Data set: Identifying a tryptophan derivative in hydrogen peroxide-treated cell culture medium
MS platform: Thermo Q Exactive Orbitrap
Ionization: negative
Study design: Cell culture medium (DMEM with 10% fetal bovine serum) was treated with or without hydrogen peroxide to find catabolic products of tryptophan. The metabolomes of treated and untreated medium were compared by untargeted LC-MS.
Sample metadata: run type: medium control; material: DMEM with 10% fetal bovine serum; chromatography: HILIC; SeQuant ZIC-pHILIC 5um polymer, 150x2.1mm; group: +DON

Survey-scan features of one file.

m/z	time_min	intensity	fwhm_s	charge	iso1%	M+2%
324.1306	11.29	1.3e5	8	-	-	-
195.0293	11.29	1.2e5	13	-	-	-
466.1242	11.29	9.9e4	6	-	-	-
249.0219	11.29	6.2e4	8	-	-	-
235.9533	11.29	5.5e4	14	-	-	-
79.9563	11.29	4.3e4	11	-	-	-
375.9504	11.29	4.0e4	6	-	-	-
322.1238	11.29	3.1e4	6	-	-	-
100.9325	11.29	3.0e4	8	-	-	-
299.9690	11.29	2.1e4	6	-	-	-
153.0658	11.32	2.2e5	6	-	-	-
152.0013	11.32	1.7e5	11	-	-	-
298.0593	11.32	1.2e5	6	-	-	-
156.0085	11.32	1.1e5	13	-	-	-
276.0774	11.32	3.0e4	6	-	-	-
163.9989	11.32	2.7e4	6	-	-	-
493.1796	11.32	2.7e4	8	-	-	-
302.1485	11.32	2.3e4	6	-	-	-
125.8992	11.34	2.0e5	255	-	-	-
325.0280	11.34	9.3e4	19	-	-	-
333.1450	11.34	9.3e4	11	-	-	-
94.9961	11.34	7.6e4	28	-	-	-
203.0555	11.34	3.0e4	41	-	-	-
347.0969	11.34	2.2e4	6	-	-	-
323.0212	11.34	2.1e4	19	-	-	-
286.0603	11.37	2.1e5	11	1	9	-
149.0877	11.37	1.0e5	13	-	-	-
152.0922	11.37	8.8e4	14	-	-	-
307.0735	11.37	7.1e4	10	-	-	-
326.1118	11.37	6.8e4	11	-	-	-
80.0107	11.37	4.5e4	88	-	-	-
309.1320	11.37	4.2e4	11	-	-	-
250.9877	11.37	3.9e4	8	-	-	-
188.9619	11.37	3.7e4	10	-	-	-
321.1011	11.37	3.4e4	10	-	-	-
187.9835	11.37	3.2e4	8	-	-	-
147.0804	11.37	2.6e4	14	-	-	-
322.1048	11.37	2.5e4	10	-	-	-
106.0879	11.37	2.5e4	14	-	-	-
148.0839	11.37	2.5e4	11	-	-	-
135.0553	11.37	2.3e4	19	-	-	-
133.0786	11.37	2.1e4	14	-	-	-
325.1146	11.39	1.8e5	11	-	-	-
103.0583	11.39	1.8e5	12	-	-	-
171.0370	11.39	1.1e5	12	1	22	-
152.0252	11.39	9.4e4	12	-	-	-
191.0419	11.39	8.5e4	12	1	15	19
323.1079	11.39	8.4e4	11	1	17	23
207.0196	11.39	7.7e4	11	-	-	-
137.1035	11.39	7.2e4	115	-	-	-
134.0351	11.39	6.5e4	12	-	-	-
154.0628	11.39	6.3e4	14	-	-	-
303.1327	11.39	6.2e4	11	-	-	-
320.0978	11.39	5.9e4	11	-	-	-
193.0347	11.39	3.9e4	15	-	-	-
169.0304	11.39	3.6e4	10	-	-	-
170.0336	11.39	3.4e4	12	-	-	-
147.0420	11.39	3.2e4	14	-	-	-
166.0170	11.39	2.8e4	14	-	-	-
191.0190	11.39	2.6e4	32	-	-	-
133.0235	11.39	2.1e4	12	-	-	-
622.9948	11.39	2.1e4	35	-	-	-
104.0616	11.43	2.1e5	12	-	-	-
129.0376	11.43	1.8e5	12	-	-	-
130.0410	11.43	1.5e5	12	-	-	-
132.0477	11.43	1.1e5	14	-	-	-
116.0706	11.43	9.3e4	110	-	-	-
146.0125	11.43	6.9e4	14	-	-	-
486.1995	11.43	5.8e4	10	-	-	-
146.0776	11.43	5.0e4	14	-	-	-
263.0552	11.43	4.2e4	7	-	-	-
412.1064	11.43	3.0e4	11	-	-	-
301.1258	11.43	2.9e4	10	-	-	-
189.0178	11.43	2.8e4	14	-	-	-
484.1926	11.43	2.6e4	8	-	-	-
205.0119	11.43	2.2e4	20	-	-	-
298.1160	11.43	2.1e4	7	-	-	-
905.0723	11.43	2.1e4	30	-	-	-
332.1222	11.46	1.8e5	9	1	25	-
335.1259	11.46	1.6e5	9	-	-	-
114.9352	11.46	1.1e5	34	-	-	-
329.1121	11.46	9.3e4	9	-	-	-
168.0269	11.46	6.0e4	14	-	-	-
330.1156	11.46	5.2e4	9	-	-	-
331.1188	11.46	4.6e4	11	-	-	-
182.0131	11.46	4.0e4	14	-	-	-
294.0515	11.46	2.9e4	12	-	-	-
346.1397	11.46	2.3e4	14	-	-	-
150.0915	11.46	2.1e4	11	-	-	-
356.1110	11.48	7.9e4	12	-	-	-
149.0227	11.48	7.6e4	9	-	-	-
123.9920	11.48	5.4e4	16	-	-	-
150.9609	11.48	4.6e4	14	-	-	-
220.0320	11.48	4.4e4	17	-	-	-
150.0662	11.48	4.3e4	11	-	-	-
111.0553	11.48	3.3e4	22	-	-	-
106.0488	11.48	2.4e4	12	-	-	-
117.0195	11.48	2.1e4	18	-	-	-
427.1255	11.50	1.9e5	11	1	13	-
218.0350	11.50	1.3e5	16	-	-	-
167.0344	11.50	1.2e5	16	-	-	-
228.0639	11.50	1.0e5	15	-	-	-
127.8963	11.50	6.7e4	252	-	-	-
243.0749	11.50	6.4e4	15	-	-	-
93.0178	11.50	5.5e4	23	-	-	-
286.0471	11.50	4.3e4	224	-	-	-
140.0707	11.50	2.6e4	69	-	-	-
199.0758	11.50	2.2e4	37	-	-	-
260.0360	11.50	2.2e4	18	-	-	-
280.0356	11.53	2.2e5	13	1	6	-
174.0403	11.53	1.7e5	19	1	14	20
343.0913	11.53	1.3e5	13	-	-	-
365.1251	11.53	7.7e4	11	-	-	-
145.0511	11.53	7.6e4	14	-	-	-
322.0365	11.53	6.7e4	12	-	-	-
98.9727	11.53	5.2e4	15	-	-	-
449.1079	11.53	4.0e4	12	-	-	-
245.0561	11.53	3.4e4	13	-	-	-
108.0192	11.53	3.3e4	11	-	-	-
147.0667	11.53	3.0e4	11	-	-	-
443.1025	11.53	2.5e4	9	-	-	-
90.0087	11.53	2.2e4	22	-	-	-
194.9052	11.55	1.8e5	7	-	-	-
178.0534	11.55	1.1e5	11	-	-	-
174.9461	11.55	1.0e5	16	-	-	-
132.0557	11.55	8.3e4	18	-	-	-
163.0617	11.55	6.7e4	13	-	-	-
131.0353	11.55	6.3e4	13	-	-	-
300.0490	11.55	5.7e4	11	-	-	-
136.0505	11.55	5.2e4	11	-	-	-
226.0482	11.55	5.0e4	16	-	-	-
278.0466	11.55	4.6e4	16	-	-	-
82.0287	11.55	4.5e4	153	-	-	-
548.1923	11.55	4.3e4	9	-	-	-
122.0349	11.55	4.2e4	13	-	-	-
121.0509	11.55	4.0e4	15	-	-	-
266.0411	11.55	3.8e4	18	-	-	-
120.0556	11.55	3.7e4	14	-	-	-
118.9505	11.55	3.6e4	19	-	-	-
186.0777	11.55	3.4e4	18	-	-	-
117.9275	11.55	2.9e4	7	-	-	-
220.1784	11.55	2.9e4	110	-	-	-
177.0774	11.55	2.7e4	8	-	-	-
136.9485	11.55	2.5e4	18	-	-	-
356.0243	11.55	2.2e4	11	-	-	-
80.9641	11.57	1.2e5	197	-	-	-
159.0289	11.57	9.9e4	18	-	-	-
96.9510	11.57	8.7e4	22	-	-	-
243.9893	11.57	7.4e4	19	-	-	-
180.9512	11.57	6.9e4	17	-	-	-
241.0117	11.57	3.5e4	12	-	-	-
195.9052	11.57	2.3e4	7	-	-	-
136.9611	11.57	2.3e4	15	-	-	-
222.0384	11.57	2.1e4	11	-	-	-
244.1270	11.59	6.0e4	15	-	-	-
461.1135	11.59	4.1e4	14	-	-	-
86.0237	11.59	3.9e4	327	-	-	-
182.1019	11.59	3.5e4	15	-	-	-
96.9855	11.61	7.2e4	20	-	-	-
278.5286	11.61	5.5e4	16	2	23	-
93.0178	11.61	5.3e4	30	-	-	-
277.1056	11.61	2.3e4	14	-	-	-
78.9657	11.61	2.1e4	14	-	-	-
94.9625	11.64	9.8e4	18	-	-	-
91.0053	11.66	2.3e4	27	-	-	-
320.1069	11.69	9.2e4	11	-	-	-
115.0026	11.69	4.3e4	19	-	-	-
319.1097	11.69	3.3e4	11	-	-	-
114.0186	11.69	2.6e4	31	-	-	-
159.0217	11.71	1.9e5	13	-	-	-
88.0393	11.71	1.8e5	16	-	-	-
119.0291	11.71	1.2e5	14	-	-	-
89.0427	11.71	9.1e4	13	-	-	-
90.0460	11.71	8.6e4	14	-	-	-
296.0736	11.71	5.0e4	8	-	-	-
297.0707	11.71	5.0e4	10	-	-	-
138.0468	11.71	3.8e4	15	-	-	-
118.0320	11.71	3.7e4	16	-	-	-
342.0889	11.71	3.4e4	12	-	-	-
154.0112	11.71	3.3e4	13	-	-	-
177.0199	11.71	2.7e4	13	-	-	-
117.0093	11.71	2.3e4	11	-	-	-
158.0247	11.73	7.6e4	13	-	-	-
192.9975	11.73	3.1e4	13	-	-	-
156.0180	11.73	2.5e4	11	-	-	-
311.0060	11.76	1.2e5	16	1	12	-
397.1151	11.76	1.0e5	11	-	-	-
310.0091	11.76	5.5e4	16	-	-	-
211.0008	11.76	3.2e4	13	-	-	-
145.0132	11.76	3.2e4	13	-	-	-
352.0969	11.76	3.0e4	8	-	-	-
313.1157	11.76	2.1e4	16	-	-	-
74.0119	11.76	2.1e4	7	-	-	-
193.0136	11.78	7.2e4	13	-	-	-
195.0293	11.78	5.9e4	11	-	-	-
189.0398	11.78	5.2e4	21	-	-	-
429.1050	11.78	4.9e4	8	-	-	-
134.8651	11.78	4.4e4	16	-	-	-
149.0235	11.78	3.9e4	10	-	-	-
388.9840	11.78	3.9e4	14	-	-	-
374.0789	11.78	3.8e4	10	-	-	-
136.8622	11.78	3.2e4	17	-	-	-
166.0137	11.78	3.2e4	13	-	-	-
352.9975	11.78	3.2e4	8	-	-	-
215.0453	11.78	2.5e4	12	-	-	-
221.8002	11.78	2.2e4	154	-	-	-
77.0274	11.80	2.3e5	14	-	-	-
236.0302	11.80	1.5e5	11	-	-	-
91.0390	11.80	9.2e4	29	-	-	-
140.0108	11.80	3.1e4	12	-	-	-
451.0869	11.80	2.3e4	8	-	-	-
116.0455	11.82	2.2e5	12	-	-	-
104.0531	11.82	4.9e4	13	-	-	-
213.9922	11.82	3.5e4	7	-	-	-
307.1148	11.85	1.8e5	12	1	13	-
388.0146	11.85	1.2e5	12	1	9	-
217.0825	11.85	5.8e4	12	-	-	-
214.1063	11.85	3.1e4	10	-	-	-
341.0734	11.85	2.4e4	8	-	-	-
194.9052	11.87	1.5e5	10	-	-	-
94.9628	11.87	7.1e4	17	-	-	-
287.1015	11.87	4.1e4	11	-	-	-
72.0080	11.87	3.0e4	16	-	-	-
247.0933	11.87	2.6e4	15	-	-	-
105.0312	11.87	2.2e4	9	-	-	-
465.9918	11.87	2.1e4	13	-	-	-
222.0994	11.87	2.1e4	13	-	-	-
144.0268	11.89	7.3e4	9	-	-	-
144.0143	11.89	5.5e4	12	-	-	-
231.0596	11.91	1.1e5	9	-	-	-
235.0667	11.91	1.1e5	9	-	-	-
279.0001	11.91	7.4e4	11	-	-	-
355.9784	11.91	6.3e4	11	-	-	-
107.0379	11.91	5.3e4	11	-	-	-
229.0115	11.91	4.6e4	15	-	-	-
159.9919	11.91	4.3e4	15	-	-	-
283.0074	11.91	3.5e4	12	-	-	-
148.0339	11.91	3.3e4	12	-	-	-
337.0391	11.91	2.8e4	29	-	-	-
148.0214	11.91	2.7e4	13	-	-	-
162.0691	11.91	2.2e4	16	-	-	-
188.0166	11.91	2.2e4	13	-	-	-
284.1382	11.91	2.1e4	11	-	-	-
200.0226	11.91	2.1e4	15	-	-	-
239.0739	11.91	2.1e4	12	-	-	-
273.0383	11.94	1.7e5	9	1	10	-
177.0397	11.94	1.3e5	19	1	8	-
285.9865	11.94	3.1e4	11	-	-	-
136.8622	11.94	2.9e4	19	-	-	-
108.0210	11.94	2.6e4	5	-	-	-
284.0047	11.94	2.1e4	11	-	-	-
170.9961	11.96	5.5e4	73	-	-	-
304.0388	11.96	3.8e4	16	-	-	-
209.0121	11.96	3.2e4	12	-	-	-
208.0837	11.96	2.2e4	11	-	-	-
359.9855	11.96	2.2e4	11	-	-	-
326.0389	11.98	9.9e4	13	-	-	-
105.0447	11.98	3.4e4	32	-	-	-
143.0453	11.98	2.5e4	12	-	-	-
190.0728	11.98	2.4e4	15	-	-	-
288.0061	11.98	2.3e4	11	-	-	-
391.0223	12.00	1.5e5	9	1	9	-
609.0865	12.00	1.0e5	15	1	18	11
302.5337	12.00	1.0e5	15	2	30	-
192.0173	12.00	4.8e4	11	-	-	-
278.0340	12.00	3.4e4	11	-	-	-
468.9997	12.00	2.8e4	8	-	-	-
139.0061	12.00	2.3e4	40	-	-	-
233.0777	12.00	2.2e4	18	-	-	-
202.0729	12.00	2.1e4	12	-	-	-
628.0590	12.00	2.1e4	15	-	-	-
232.0102	12.02	7.5e4	12	-	-	-
119.0249	12.02	5.0e4	5	-	-	-
335.0266	12.04	5.2e4	14	-	-	-
334.1258	12.04	3.2e4	14	-	-	-
251.0036	12.04	2.8e4	11	-	-	-
322.0447	12.04	2.4e4	12	-	-	-
333.9980	12.04	2.4e4	10	-	-	-
446.1519	12.04	2.2e4	15	-	-	-
258.0384	12.07	1.2e5	12	-	-	-
145.0510	12.07	1.0e5	30	-	-	-
91.0290	12.07	8.6e4	37	-	-	-
115.0430	12.07	6.6e4	14	-	-	-
81.0447	12.07	6.4e4	122	-	-	-
94.9631	12.07	6.1e4	7	-	-	-
613.1419	12.07	6.0e4	14	1	23	-
82.0400	12.07	5.9e4	37	-	-	-
120.0557	12.07	5.6e4	37	-	-	-
256.0203	12.07	4.8e4	10	-	-	-
123.0554	12.07	3.5e4	38	-	-	-
118.0400	12.07	3.3e4	34	-	-	-
111.0553	12.07	3.2e4	36	-	-	-
177.0775	12.07	3.2e4	29	-	-	-
147.0667	12.07	3.0e4	36	-	-	-
90.0087	12.07	2.9e4	7	-	-	-
154.0500	12.07	2.6e4	15	-	-	-
138.0663	12.07	2.4e4	40	-	-	-
137.0347	12.07	2.4e4	51	-	-	-
109.0397	12.09	2.0e5	37	-	-	-
132.0557	12.09	1.4e5	29	-	-	-
129.0183	12.09	1.2e5	14	1	16	10
163.0617	12.09	9.9e4	15	-	-	-
92.0244	12.09	9.1e4	40	-	-	-
122.0349	12.09	7.3e4	14	-	-	-
148.0506	12.09	7.2e4	12	-	-	-
136.0506	12.09	6.9e4	16	-	-	-
121.0509	12.09	6.9e4	29	-	-	-
186.0779	12.09	5.0e4	12	-	-	-
110.0349	12.09	4.8e4	29	-	-	-
108.0193	12.09	4.4e4	8	-	-	-
157.0513	12.09	4.1e4	30	-	-	-
150.0663	12.09	3.7e4	29	-	-	-
171.0669	12.09	3.6e4	11	-	-	-
175.0618	12.09	3.5e4	16	-	-	-
149.0460	12.09	3.5e4	36	-	-	-
95.0240	12.09	2.8e4	34	-	-	-
68.0130	12.09	2.8e4	16	-	-	-
146.0714	12.09	2.4e4	10	-	-	-
198.0780	12.09	2.2e4	12	-	-	-
97.0396	12.09	2.1e4	41	-	-	-
175.0241	12.14	1.2e5	13	-	-	-
404.1051	12.14	8.0e4	13	-	-	-
377.0863	12.14	6.4e4	14	-	-	-
363.0914	12.14	4.6e4	14	-	-	-
246.9680	12.14	3.8e4	15	-	-	-
379.0833	12.14	2.2e4	14	-	-	-
168.9900	12.16	2.3e5	14	-	-	-
91.0389	12.16	9.1e4	8	-	-	-
203.0668	12.16	3.1e4	23	-	-	-
171.0404	12.19	2.2e4	15	-	-	-
115.0430	12.21	1.0e5	8	-	-	-
134.0462	12.21	3.2e4	44	-	-	-
174.8283	12.21	3.2e4	11	-	-	-
210.9312	12.23	2.1e5	58	-	-	-
286.9121	12.23	1.3e5	47	-	-	-
112.0393	12.23	1.1e5	23	-	-	-
209.9338	12.23	5.2e4	59	-	-	-
288.9091	12.23	5.0e4	51	-	-	-
136.8622	12.23	2.6e4	11	-	-	-
194.0244	12.25	7.1e4	25	1	23	-
234.9213	12.25	3.0e4	49	-	-	-
115.0431	12.28	1.1e5	7	-	-	-
131.0353	12.28	8.4e4	18	-	-	-
94.9966	12.28	7.3e4	12	-	-	-
190.0173	12.28	5.9e4	26	-	-	-
130.0400	12.28	3.9e4	29	-	-	-
159.0669	12.28	3.9e4	10	-	-	-
172.0621	12.28	2.4e4	11	-	-	-
189.0776	12.28	2.3e4	32	-	-	-
174.9541	12.35	1.7e5	60	-	-	-
155.9461	12.35	4.3e4	60	-	-	-
134.9596	12.37	4.6e4	55	-	-	-
167.9964	12.37	4.5e4	10	-	-	-
160.0243	12.37	2.6e4	17	-	-	-
140.9646	12.39	1.0e5	60	-	-	-
91.0390	12.39	8.8e4	18	-	-	-
280.1039	12.39	4.2e4	12	-	-	-
172.9156	12.39	2.9e4	32	-	-	-
194.9393	12.42	1.0e5	60	-	-	-
233.9240	12.42	4.6e4	50	-	-	-
145.0133	12.44	2.4e5	16	-	-	-
146.0167	12.44	8.2e4	12	-	-	-
172.0123	12.44	2.5e4	11	-	-	-
147.0201	12.46	7.3e4	12	-	-	-
103.0301	12.46	3.3e4	10	-	-	-
102.0267	12.46	2.6e4	11	-	-	-
168.8355	12.51	1.4e5	10	-	-	-
172.8295	12.51	1.2e5	10	-	-	-
174.8283	12.51	4.1e4	10	-	-	-
134.9721	12.53	9.0e4	55	-	-	-
156.9542	12.53	3.8e4	53	-	-	-
246.9298	12.53	2.8e4	53	-	-	-
136.8622	12.53	2.8e4	39	-	-	-
239.0164	12.55	4.2e4	14	-	-	-
161.0083	12.55	2.5e4	12	-	-	-
243.0235	12.58	1.0e5	14	-	-	-
229.0116	12.58	8.9e4	27	-	-	-
247.0307	12.58	7.0e4	15	-	-	-
94.9630	12.58	6.6e4	21	-	-	-
292.8917	12.58	4.2e4	58	-	-	-
234.9322	12.58	2.9e4	54	-	-	-
168.9479	12.58	2.3e4	63	-	-	-
148.9638	12.60	3.8e4	14	-	-	-
336.0621	12.60	2.1e4	12	-	-	-
193.0348	12.62	7.3e4	30	1	9	-
116.9585	12.65	4.4e4	187	-	-	-
276.9317	12.65	3.1e4	65	-	-	-
172.9162	12.65	2.9e4	37	-	-	-
314.9308	12.65	2.1e4	63	-	-	-
355.0416	12.67	7.1e4	11	1	9	-
184.9673	12.67	3.9e4	57	-	-	-
259.0225	12.69	1.0e5	25	-	-	-
94.9965	12.69	6.6e4	21	-	-	-
307.1513	12.69	4.3e4	14	-	-	-
315.1656	12.69	2.3e4	15	-	-	-
172.9990	12.69	2.2e4	24	-	-	-
313.9312	12.71	1.2e5	63	-	-	-
140.0109	12.71	1.0e5	32	-	-	-
310.9023	12.71	8.0e4	53	-	-	-
258.9211	12.71	3.1e4	71	-	-	-
